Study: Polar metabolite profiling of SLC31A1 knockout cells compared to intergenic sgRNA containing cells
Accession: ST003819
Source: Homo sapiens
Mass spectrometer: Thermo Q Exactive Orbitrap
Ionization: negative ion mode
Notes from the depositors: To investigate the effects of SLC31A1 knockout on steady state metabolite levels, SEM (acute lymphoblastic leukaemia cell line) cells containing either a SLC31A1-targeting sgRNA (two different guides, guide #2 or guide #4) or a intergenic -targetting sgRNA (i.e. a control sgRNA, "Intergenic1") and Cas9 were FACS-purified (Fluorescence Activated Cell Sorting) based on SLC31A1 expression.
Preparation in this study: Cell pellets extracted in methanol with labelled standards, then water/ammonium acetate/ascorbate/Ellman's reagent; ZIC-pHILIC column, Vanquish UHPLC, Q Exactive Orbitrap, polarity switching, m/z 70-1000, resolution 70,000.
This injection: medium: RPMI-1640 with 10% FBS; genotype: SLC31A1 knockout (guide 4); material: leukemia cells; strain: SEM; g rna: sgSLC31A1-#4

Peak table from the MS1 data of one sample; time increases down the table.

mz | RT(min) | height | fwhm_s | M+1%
177.040 | 8.60 | 4.6e5 | 13 | -
212.056 | 8.60 | 3.4e5 | 10 | -
262.056 | 8.60 | 2.9e5 | 11 | -
136.863 | 8.60 | 2.7e5 | 16 | -
587.110 | 8.60 | 2.6e5 | 6 | -
350.080 | 8.60 | 2.3e5 | 7 | -
241.035 | 8.60 | 2.2e5 | 23 | -
207.051 | 8.62 | 2.2e6 | 17 | 8
248.046 | 8.62 | 1.2e6 | 15 | -
202.036 | 8.62 | 1.2e6 | 13 | -
101.005 | 8.62 | 5.7e5 | 10 | -
239.003 | 8.62 | 4.7e5 | 23 | -
162.839 | 8.62 | 4.6e5 | 14 | -
293.068 | 8.62 | 4.0e5 | 7 | -
446.990 | 8.62 | 3.6e5 | 13 | -
200.056 | 8.62 | 3.6e5 | 9 | -
219.032 | 8.62 | 3.5e5 | 7 | -
276.072 | 8.62 | 3.0e5 | 13 | -
173.046 | 8.62 | 2.8e5 | 20 | -
304.048 | 8.62 | 2.8e5 | 20 | -
129.058 | 8.62 | 2.6e5 | 8 | -
175.025 | 8.62 | 2.6e5 | 8 | -
309.082 | 8.64 | 1.4e6 | 13 | -
217.083 | 8.64 | 1.2e6 | 9 | -
331.067 | 8.64 | 1.1e6 | 11 | -
369.013 | 8.64 | 1.1e6 | 15 | -
379.070 | 8.64 | 9.9e5 | 18 | -
192.051 | 8.64 | 9.0e5 | 15 | -
133.014 | 8.64 | 8.0e5 | 30 | -
277.037 | 8.64 | 6.8e5 | 15 | -
182.046 | 8.64 | 6.0e5 | 13 | -
205.035 | 8.64 | 5.6e5 | 9 | -
422.003 | 8.64 | 5.4e5 | 13 | -
83.014 | 8.64 | 5.4e5 | 13 | -
397.964 | 8.64 | 4.8e5 | 15 | -
106.023 | 8.64 | 4.6e5 | 21 | -
152.996 | 8.64 | 4.4e5 | 10 | -
428.029 | 8.64 | 4.1e5 | 13 | -
790.941 | 8.64 | 3.8e5 | 9 | -
232.046 | 8.64 | 3.6e5 | 10 | -
378.073 | 8.64 | 3.3e5 | 15 | -
397.008 | 8.64 | 3.2e5 | 13 | -
260.992 | 8.64 | 2.7e5 | 25 | -
290.088 | 8.64 | 2.3e5 | 21 | -
391.068 | 8.64 | 2.3e5 | 22 | -
228.051 | 8.64 | 2.3e5 | 21 | -
465.105 | 8.64 | 2.3e5 | 6 | -
311.041 | 8.64 | 2.2e5 | 24 | -
185.987 | 8.64 | 1.9e5 | 21 | -
453.105 | 8.64 | 1.9e5 | 8 | -
98.967 | 8.66 | 2.2e6 | 13 | -
307.066 | 8.66 | 1.4e6 | 15 | -
357.068 | 8.66 | 1.1e6 | 7 | -
385.063 | 8.66 | 8.3e5 | 8 | -
407.063 | 8.66 | 7.2e5 | 18 | -
161.026 | 8.66 | 6.5e5 | 14 | -
427.073 | 8.66 | 5.3e5 | 10 | -
281.030 | 8.66 | 4.8e5 | 31 | -
405.029 | 8.66 | 4.6e5 | 9 | -
211.025 | 8.66 | 3.1e5 | 17 | -
246.057 | 8.66 | 2.7e5 | 8 | -
392.051 | 8.66 | 2.6e5 | 7 | -
269.030 | 8.66 | 2.3e5 | 23 | -
84.009 | 8.66 | 2.2e5 | 32 | -
176.057 | 8.66 | 1.9e5 | 20 | -
434.062 | 8.66 | 1.8e5 | 8 | -
586.992 | 8.67 | 1.8e6 | 10 | 24
393.048 | 8.67 | 1.5e6 | 8 | -
217.035 | 8.67 | 1.4e6 | 15 | -
189.052 | 8.67 | 1.1e6 | 13 | -
214.036 | 8.67 | 1.0e6 | 11 | -
259.046 | 8.67 | 9.5e5 | 15 | -
304.036 | 8.67 | 7.1e5 | 9 | -
139.040 | 8.67 | 6.6e5 | 13 | -
229.035 | 8.67 | 6.4e5 | 17 | -
249.061 | 8.67 | 6.3e5 | 16 | -
273.042 | 8.67 | 5.3e5 | 9 | -
185.004 | 8.67 | 3.4e5 | 13 | -
425.003 | 8.67 | 3.4e5 | 9 | -
406.992 | 8.67 | 2.8e5 | 9 | -
399.078 | 8.67 | 2.7e5 | 11 | -
359.062 | 8.67 | 2.6e5 | 20 | -
521.095 | 8.67 | 2.4e5 | 13 | -
294.993 | 8.67 | 2.4e5 | 9 | -
253.036 | 8.67 | 2.2e5 | 23 | -
474.985 | 8.67 | 1.9e5 | 9 | -
286.057 | 8.67 | 1.9e5 | 16 | -
264.072 | 8.69 | 1.1e6 | 21 | -
435.059 | 8.69 | 6.0e5 | 11 | -
345.047 | 8.69 | 4.3e5 | 14 | -
291.053 | 8.69 | 3.9e5 | 9 | -
218.067 | 8.69 | 3.6e5 | 16 | -
111.045 | 8.69 | 2.9e5 | 9 | -
240.051 | 8.69 | 2.7e5 | 17 | -
483.062 | 8.69 | 2.7e5 | 10 | -
156.030 | 8.69 | 1.9e5 | 16 | -
184.025 | 8.71 | 2.1e6 | 15 | -
493.064 | 8.71 | 9.2e5 | 14 | -
132.868 | 8.71 | 8.3e5 | 17 | -
485.078 | 8.71 | 6.0e5 | 13 | -
315.072 | 8.71 | 2.3e5 | 11 | -
285.073 | 8.71 | 2.2e5 | 9 | -
135.895 | 8.71 | 1.7e5 | 8 | -
245.030 | 8.73 | 1.7e6 | 13 | -
213.982 | 8.73 | 1.6e6 | 32 | -
220.046 | 8.73 | 1.3e6 | 17 | -
275.041 | 8.73 | 1.1e6 | 16 | -
170.046 | 8.73 | 9.0e5 | 13 | -
236.078 | 8.73 | 7.4e5 | 22 | -
210.041 | 8.73 | 5.1e5 | 13 | -
276.987 | 8.73 | 3.7e5 | 36 | -
263.088 | 8.73 | 3.5e5 | 16 | -
390.104 | 8.73 | 3.5e5 | 22 | -
122.025 | 8.73 | 3.1e5 | 28 | -
492.067 | 8.73 | 3.1e5 | 15 | -
303.072 | 8.73 | 3.1e5 | 17 | -
143.035 | 8.73 | 2.2e5 | 17 | -
380.073 | 8.73 | 1.9e5 | 7 | -
292.039 | 8.73 | 1.8e5 | 11 | -
273.062 | 8.73 | 1.8e5 | 11 | -
348.094 | 8.73 | 1.7e5 | 5 | -
199.025 | 8.75 | 2.1e6 | 22 | 10
134.895 | 8.75 | 1.2e6 | 17 | -
124.040 | 8.75 | 4.0e5 | 23 | -
157.014 | 8.75 | 3.5e5 | 22 | -
226.035 | 8.75 | 2.2e5 | 15 | -
202.044 | 8.75 | 2.1e5 | 14 | -
274.057 | 8.75 | 2.0e5 | 8 | -
166.014 | 8.75 | 1.6e5 | 17 | -
160.025 | 8.77 | 9.5e5 | 24 | -
563.047 | 8.77 | 6.7e5 | 11 | -
135.038 | 8.77 | 4.0e5 | 9 | -
172.025 | 8.77 | 3.7e5 | 26 | -
140.035 | 8.77 | 3.5e5 | 22 | -
304.068 | 8.77 | 2.9e5 | 21 | -
233.055 | 8.77 | 2.7e5 | 10 | -
230.067 | 8.77 | 2.1e5 | 17 | -
163.113 | 8.77 | 2.0e5 | 13 | -
117.019 | 8.79 | 1.6e6 | 28 | -
166.054 | 8.79 | 5.7e5 | 113 | -
143.108 | 8.79 | 2.3e5 | 17 | -
406.068 | 8.79 | 1.8e5 | 15 | -
357.030 | 8.79 | 1.7e5 | 7 | -
165.019 | 8.81 | 3.9e5 | 25 | -
423.078 | 8.81 | 3.7e5 | 20 | -
431.064 | 8.81 | 3.0e5 | 11 | -
391.001 | 8.81 | 2.5e5 | 11 | -
418.995 | 8.81 | 1.9e5 | 8 | -
423.058 | 8.81 | 1.7e5 | 7 | -
437.074 | 8.83 | 1.9e6 | 13 | 16
155.035 | 8.83 | 8.1e5 | 18 | -
118.051 | 8.83 | 7.6e5 | 13 | -
436.078 | 8.83 | 5.7e5 | 14 | -
375.074 | 8.83 | 5.6e5 | 7 | -
297.883 | 8.83 | 5.1e5 | 22 | -
429.089 | 8.83 | 4.8e5 | 15 | -
213.040 | 8.83 | 4.6e5 | 25 | -
465.069 | 8.83 | 4.3e5 | 15 | -
137.024 | 8.83 | 2.8e5 | 20 | -
765.033 | 8.83 | 2.7e5 | 8 | -
101.004 | 8.83 | 2.6e5 | 14 | -
123.056 | 8.83 | 2.3e5 | 13 | -
290.099 | 8.83 | 2.2e5 | 13 | -
173.009 | 8.83 | 2.0e5 | 8 | -
198.060 | 8.83 | 1.9e5 | 14 | -
167.989 | 8.83 | 1.7e5 | 13 | -
419.064 | 8.85 | 1.7e6 | 15 | -
351.074 | 8.85 | 1.1e6 | 8 | -
252.033 | 8.85 | 9.2e5 | 16 | -
295.885 | 8.85 | 6.3e5 | 15 | -
364.069 | 8.85 | 6.0e5 | 9 | -
418.068 | 8.85 | 5.1e5 | 11 | -
373.025 | 8.85 | 4.9e5 | 22 | -
141.019 | 8.85 | 4.1e5 | 26 | -
197.994 | 8.85 | 3.9e5 | 13 | -
312.053 | 8.85 | 3.7e5 | 11 | -
323.043 | 8.85 | 3.0e5 | 5 | -
365.072 | 8.85 | 2.8e5 | 15 | -
135.056 | 8.85 | 2.6e5 | 13 | -
363.074 | 8.85 | 2.1e5 | 16 | -
81.046 | 8.85 | 1.9e5 | 18 | -
201.040 | 8.87 | 2.2e6 | 21 | -
280.028 | 8.87 | 1.4e6 | 17 | -
188.057 | 8.87 | 6.7e5 | 13 | -
131.035 | 8.87 | 6.5e5 | 9 | -
154.062 | 8.87 | 6.5e5 | 14 | -
327.029 | 8.87 | 5.2e5 | 22 | -
183.030 | 8.87 | 4.8e5 | 30 | -
197.977 | 8.87 | 4.4e5 | 10 | -
409.079 | 8.87 | 4.3e5 | 18 | -
125.007 | 8.87 | 3.7e5 | 15 | -
308.099 | 8.87 | 3.5e5 | 13 | -
439.110 | 8.87 | 2.9e5 | 11 | -
146.046 | 8.87 | 2.6e5 | 11 | -
313.057 | 8.87 | 2.6e5 | 14 | -
197.912 | 8.87 | 2.0e5 | 16 | -
224.020 | 8.87 | 1.9e5 | 5 | -
587.111 | 8.87 | 1.6e5 | 6 | -
381.084 | 8.89 | 1.4e6 | 14 | 23
171.006 | 8.89 | 1.2e6 | 10 | -
161.009 | 8.89 | 9.0e5 | 30 | -
85.029 | 8.89 | 8.7e5 | 5 | -
394.080 | 8.89 | 5.5e5 | 7 | -
123.061 | 8.89 | 4.5e5 | 13 | -
333.083 | 8.89 | 4.4e5 | 20 | -
439.149 | 8.89 | 3.3e5 | 8 | -
405.084 | 8.89 | 3.1e5 | 11 | -
248.078 | 8.89 | 2.0e5 | 16 | -
405.068 | 8.89 | 1.7e5 | 11 | -
401.094 | 8.89 | 1.7e5 | 7 | -
231.062 | 8.90 | 1.8e6 | 11 | -
163.073 | 8.90 | 1.2e6 | 11 | -
139.051 | 8.90 | 1.9e5 | 10 | -
336.062 | 8.92 | 2.3e6 | 24 | -
234.062 | 8.92 | 2.0e6 | 13 | -
318.096 | 8.92 | 6.5e5 | 10 | -
422.143 | 8.92 | 4.5e5 | 8 | -
197.996 | 8.92 | 4.2e5 | 17 | -
393.001 | 8.92 | 3.5e5 | 22 | -
122.991 | 8.92 | 2.7e5 | 17 | -
163.061 | 8.92 | 2.0e5 | 8 | -
493.100 | 8.92 | 1.9e5 | 13 | -
135.986 | 8.92 | 1.7e5 | 10 | -
112.040 | 8.92 | 1.7e5 | 13 | -
343.034 | 8.94 | 2.4e6 | 17 | -
130.051 | 8.94 | 1.8e6 | 13 | -
411.095 | 8.94 | 1.6e6 | 21 | 13
223.046 | 8.94 | 1.4e6 | 24 | -
329.073 | 8.94 | 9.5e5 | 20 | -
397.079 | 8.94 | 6.7e5 | 13 | -
664.119 | 8.94 | 6.6e5 | 11 | -
391.088 | 8.94 | 5.3e5 | 20 | -
353.054 | 8.94 | 4.6e5 | 16 | -
256.096 | 8.94 | 3.9e5 | 9 | -
238.065 | 8.94 | 3.7e5 | 28 | -
301.077 | 8.94 | 3.4e5 | 16 | -
108.045 | 8.94 | 2.9e5 | 10 | -
294.083 | 8.94 | 1.6e5 | 10 | -
165.052 | 8.96 | 1.2e6 | 11 | -
369.085 | 8.96 | 1.0e6 | 10 | -
100.040 | 8.96 | 5.4e5 | 112 | -
703.102 | 8.96 | 4.0e5 | 14 | -
165.066 | 8.96 | 3.6e5 | 14 | -
243.051 | 8.96 | 2.6e5 | 25 | -
221.067 | 8.96 | 2.5e5 | 14 | -
304.061 | 8.96 | 2.4e5 | 5 | -
284.041 | 8.96 | 2.4e5 | 36 | -
119.035 | 8.96 | 1.8e5 | 5 | -
164.985 | 8.98 | 2.2e6 | 14 | -
353.070 | 8.98 | 2.0e6 | 15 | 19
85.029 | 8.98 | 1.4e6 | 8 | -
152.035 | 8.98 | 1.3e6 | 10 | -
272.089 | 8.98 | 1.3e6 | 29 | -
88.040 | 8.98 | 1.1e6 | 11 | -
421.011 | 8.98 | 5.2e5 | 9 | -
191.037 | 8.98 | 4.5e5 | 18 | -
197.022 | 8.98 | 4.3e5 | 11 | -
743.048 | 8.98 | 3.7e5 | 14 | 58
193.008 | 8.98 | 2.9e5 | 13 | -
298.039 | 8.98 | 2.7e5 | 22 | -
98.025 | 8.98 | 2.2e5 | 63 | -
339.096 | 9.00 | 1.7e6 | 11 | -
338.908 | 9.00 | 6.5e5 | 10 | 92
357.067 | 9.00 | 5.1e5 | 16 | -
366.073 | 9.00 | 5.1e5 | 15 | -
369.045 | 9.00 | 3.8e5 | 11 | -
344.036 | 9.00 | 2.7e5 | 20 | -
513.107 | 9.00 | 2.2e5 | 14 | -
187.022 | 9.02 | 8.4e5 | 9 | -
220.083 | 9.02 | 5.9e5 | 15 | -
321.094 | 9.02 | 5.5e5 | 9 | -
92.047 | 9.02 | 5.0e5 | 9 | -
322.078 | 9.02 | 4.4e5 | 32 | -
101.004 | 9.02 | 4.1e5 | 14 | -
521.081 | 9.02 | 2.8e5 | 7 | -
332.076 | 9.04 | 1.2e6 | 28 | -
325.023 | 9.04 | 6.8e5 | 14 | -
139.984 | 9.04 | 5.2e5 | 9 | -
84.770 | 9.04 | 5.2e5 | 11 | -
275.013 | 9.04 | 5.1e5 | 38 | -
206.997 | 9.04 | 4.8e5 | 14 | -
333.068 | 9.04 | 3.6e5 | 17 | -
519.102 | 9.04 | 3.1e5 | 14 | -
135.971 | 9.04 | 1.8e5 | 46 | -
367.069 | 9.06 | 2.0e6 | 17 | -
246.062 | 9.06 | 5.0e5 | 21 | -
168.012 | 9.06 | 4.5e5 | 14 | -
338.057 | 9.06 | 3.2e5 | 9 | -
396.024 | 9.06 | 3.1e5 | 15 | -
431.105 | 9.06 | 2.9e5 | 11 | -
72.993 | 9.06 | 2.5e5 | 5 | -
249.025 | 9.08 | 7.0e5 | 17 | -
260.041 | 9.08 | 3.4e5 | 13 | -
185.987 | 9.08 | 2.8e5 | 8 | -
171.139 | 9.08 | 2.3e5 | 44 | -
267.072 | 9.10 | 4.1e5 | 23 | -
245.078 | 9.10 | 3.2e5 | 7 | -
135.056 | 9.10 | 2.5e5 | 51 | -
135.034 | 9.11 | 5.9e5 | 17 | -
192.052 | 9.11 | 4.9e5 | 12 | -
396.970 | 9.11 | 4.0e5 | 8 | -
101.004 | 9.11 | 2.9e5 | 7 | -
106.023 | 9.11 | 2.7e5 | 18 | -
406.099 | 9.11 | 2.3e5 | 32 | -
130.014 | 9.11 | 2.2e5 | 15 | -
183.013 | 9.11 | 2.0e5 | 8 | -
468.088 | 9.13 | 7.0e5 | 22 | -
439.090 | 9.13 | 5.7e5 | 26 | -
421.063 | 9.13 | 5.6e5 | 29 | -
197.977 | 9.13 | 4.2e5 | 18 | -
293.068 | 9.13 | 3.2e5 | 40 | -
334.059 | 9.13 | 3.1e5 | 24 | -
237.004 | 9.13 | 2.9e5 | 12 | -
438.093 | 9.13 | 2.4e5 | 11 | -
322.980 | 9.13 | 2.4e5 | 9 | -
165.067 | 9.13 | 2.4e5 | 43 | -
382.088 | 9.13 | 2.3e5 | 8 | -
427.090 | 9.13 | 1.9e5 | 18 | -
221.030 | 9.15 | 1.3e6 | 13 | -
269.014 | 9.15 | 7.7e5 | 16 | -
395.064 | 9.15 | 5.0e5 | 14 | -
171.041 | 9.15 | 4.8e5 | 9 | -
296.041 | 9.15 | 3.6e5 | 11 | -
169.008 | 9.15 | 3.0e5 | 129 | -
377.054 | 9.15 | 2.5e5 | 8 | -
145.051 | 9.15 | 2.3e5 | 43 | -
123.056 | 9.15 | 1.6e5 | 37 | -
127.040 | 9.17 | 3.9e5 | 35 | -
224.056 | 9.17 | 2.5e5 | 36 | -
337.095 | 9.17 | 2.5e5 | 9 | -
790.942 | 9.17 | 2.4e5 | 17 | -
250.057 | 9.17 | 2.2e5 | 15 | -
587.111 | 9.17 | 2.1e5 | 18 | -
134.895 | 9.17 | 2.1e5 | 16 | -
394.069 | 9.17 | 2.0e5 | 12 | -
346.056 | 9.19 | 7.9e5 | 10 | -
253.056 | 9.19 | 6.0e5 | 32 | -
135.035 | 9.19 | 5.6e5 | 20 | -
168.043 | 9.19 | 4.4e5 | 9 | -
206.067 | 9.19 | 4.3e5 | 22 | -
123.902 | 9.19 | 2.7e5 | 49 | -
243.015 | 9.19 | 1.9e5 | 15 | -
341.018 | 9.19 | 1.7e5 | 20 | -
351.074 | 9.21 | 3.8e5 | 10 | -
110.025 | 9.21 | 3.1e5 | 41 | -
214.985 | 9.21 | 1.7e5 | 25 | -
278.056 | 9.23 | 1.6e6 | 16 | -
249.042 | 9.23 | 7.1e5 | 18 | -
308.052 | 9.23 | 4.0e5 | 23 | -
251.077 | 9.23 | 2.0e5 | 15 | -
451.090 | 9.23 | 1.9e5 | 9 | -
509.095 | 9.23 | 1.7e5 | 23 | -
156.030 | 9.23 | 1.6e5 | 10 | -
291.036 | 9.25 | 1.9e6 | 15 | 11
449.074 | 9.25 | 5.3e5 | 15 | -
135.025 | 9.25 | 5.0e5 | 18 | -
143.035 | 9.25 | 4.9e5 | 15 | -
389.053 | 9.25 | 3.1e5 | 21 | -
216.051 | 9.25 | 2.2e5 | 10 | -
242.031 | 9.25 | 2.1e5 | 12 | -
435.078 | 9.25 | 1.8e5 | 8 | -
493.100 | 9.27 | 2.3e5 | 26 | -
135.037 | 9.27 | 2.1e5 | 17 | -
375.074 | 9.27 | 2.0e5 | 30 | -
153.990 | 9.27 | 1.9e5 | 14 | -
193.008 | 9.27 | 1.8e5 | 101 | -
360.094 | 9.27 | 1.6e5 | 8 | -
662.104 | 9.29 | 1.4e6 | 10 | 23
118.051 | 9.29 | 1.4e6 | 10 | -
171.030 | 9.29 | 1.2e6 | 20 | -
259.046 | 9.29 | 1.0e6 | 79 | 13
540.053 | 9.29 | 8.1e5 | 13 | 20
173.046 | 9.29 | 7.5e5 | 12 | -
383.083 | 9.29 | 3.2e5 | 9 | -
239.004 | 9.29 | 2.2e5 | 37 | -
164.989 | 9.29 | 2.0e5 | 23 | -
202.072 | 9.29 | 1.6e5 | 14 | -
363.093 | 9.31 | 6.1e5 | 16 | -
260.992 | 9.31 | 2.4e5 | 92 | -
354.104 | 9.31 | 2.0e5 | 27 | -
109.041 | 9.31 | 1.9e5 | 17 | -
127.051 | 9.33 | 1.1e6 | 9 | -
375.057 | 9.33 | 1.1e6 | 15 | -
277.037 | 9.33 | 7.9e5 | 39 | -
165.020 | 9.33 | 6.7e5 | 30 | -
283.067 | 9.33 | 4.7e5 | 15 | -
391.080 | 9.33 | 4.4e5 | 9 | -
523.111 | 9.33 | 3.7e5 | 16 | -
121.041 | 9.33 | 3.6e5 | 25 | -
166.014 | 9.33 | 2.4e5 | 43 | -
247.093 | 9.33 | 2.3e5 | 15 | -
224.020 | 9.33 | 2.0e5 | 9 | -
464.073 | 9.33 | 1.9e5 | 21 | -
173.057 | 9.33 | 1.9e5 | 8 | -
112.040 | 9.33 | 1.8e5 | 20 | -
364.043 | 9.33 | 1.6e5 | 6 | -
437.074 | 9.34 | 2.1e6 | 17 | 21
303.036 | 9.34 | 9.4e5 | 25 | 11
466.088 | 9.34 | 9.4e5 | 25 | -
300.073 | 9.34 | 7.0e5 | 9 | 19
